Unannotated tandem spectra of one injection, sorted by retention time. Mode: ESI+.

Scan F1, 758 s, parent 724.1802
|M/Z|Abund [%]|
|---|---|
|148.9952|100|
|175.1330|45|
|186.1236|45|
|331.2102|36|
|371.2404|34|
|380.2451|62|
|389.2525|51|
|409.2706|52|
|438.2887|34|
|447.2929|55|
|467.3086|50|
|467.8055|37|
|496.3245|81|
|496.8316|35|
|575.5096|48|
|597.4880|51|
|621.4209|33|
|679.4669|52|
|721.4731|53|

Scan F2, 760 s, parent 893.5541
|M/Z|Abund [%]|
|---|---|
|539.2417|100|
|540.2465|40|
|541.2481|7|
|542.2296|2|
|583.2333|6|
|584.2346|3|
|614.2470|6|
|615.2584|56|
|616.2625|26|
|617.2629|5|
|893.5563|81|

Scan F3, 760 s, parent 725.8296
|M/Z|Abund [%]|
|---|---|
|148.9964|3|
|157.1022|2|
|186.1231|2|
|322.2055|1|
|380.2424|2|
|389.2493|2|
|409.2706|4|
|409.7717|2|
|438.2895|5|
|438.7906|2|
|447.2933|1|
|467.8065|2|
|496.3291|3|
|496.8353|2|
|505.3323|2|
|554.3777|2|
|597.4835|1|
|598.4963|2|
|621.4160|2|
|685.4391|3|
|723.4755|2|
|725.8311|100|

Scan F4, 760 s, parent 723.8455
|M/Z|Abund [%]|
|---|---|
|149.0006|62|
|342.2202|60|
|380.2504|53|
|380.7408|57|
|389.2440|61|
|409.2694|86|
|429.2806|51|
|438.2947|56|
|467.3084|83|
|505.3472|51|
|525.3511|100|
|554.8754|51|
|563.3753|71|
|597.4874|54|
|621.4210|84|
|679.4637|98|
|680.4583|49|
|721.4741|49|
|721.6279|62|

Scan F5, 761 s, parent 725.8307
|M/Z|Abund [%]|
|---|---|
|148.9972|1|
|233.1763|1|
|371.2383|2|
|380.2487|2|
|409.2678|3|
|409.7669|1|
|438.2884|2|
|438.7854|2|
|439.2863|1|
|447.2950|2|
|467.3136|2|
|467.8059|2|
|496.3311|2|
|496.8298|1|
|525.3547|1|
|554.3759|1|
|554.8633|1|
|612.3983|1|
|621.4228|1|
|641.4528|1|
|723.4922|2|
|725.8315|100|

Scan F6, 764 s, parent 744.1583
|M/Z|Abund [%]|
|---|---|
|148.9977|23|
|365.2253|6|
|467.2562|6|
|481.3057|9|
|510.3236|11|
|597.4876|10|
|598.4771|5|
|619.4726|24|
|620.4744|5|
|725.4941|22|
|725.8275|16|
|726.1624|12|
|729.1696|6|
|741.4595|10|
|742.4550|8|
|744.1610|100|

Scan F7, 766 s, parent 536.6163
|M/Z|Abund [%]|
|---|---|
|282.2795|13|
|534.5967|4|
|536.6133|100|

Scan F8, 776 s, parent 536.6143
|M/Z|Abund [%]|
|---|---|
|282.2821|4|
|534.5617|7|
|536.6133|100|

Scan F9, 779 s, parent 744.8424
|M/Z|Abund [%]|
|---|---|
|148.9974|28|
|597.4775|7|
|619.4714|22|
|620.4745|9|
|742.4737|7|
|744.8405|100|

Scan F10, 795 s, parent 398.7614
|M/Z|Abund [%]|
|---|---|
|115.9624|18|
|116.9712|16|
|117.9607|8|
|125.0014|5|
|131.9758|5|
|133.9715|19|
|163.0177|12|
|177.9807|7|
|184.0727|8|
|232.9239|4|
|250.9356|4|
|313.2015|5|
|319.1928|16|
|331.2133|13|
|337.2048|100|
|338.2107|16|
|339.2088|4|
|355.2141|18|
|356.2204|6|
|373.9674|7|
|379.3140|4|
|395.9670|6|

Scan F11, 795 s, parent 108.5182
|M/Z|Abund [%]|
|---|---|
|57.9389|59|
|72.9403|39|
|87.0056|54|
|88.0061|53|
|90.9489|34|
|96.0124|32|
|97.0107|100|
|99.9476|98|
|101.9477|36|
|106.0161|49|

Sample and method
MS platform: maXis
Study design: Global FoodOmics survey of fruit and vegetable metabolomes from many different foods, extracted with ethanol and profiled by untargeted LC-MS/MS. Each food item is a separate sample, with blanks and a standard mix as controls.
Method: C18 RP-UHPLC positive maXis
Run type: blank
Title: GFOP - Food - Plate16 fruit/veg
MassIVE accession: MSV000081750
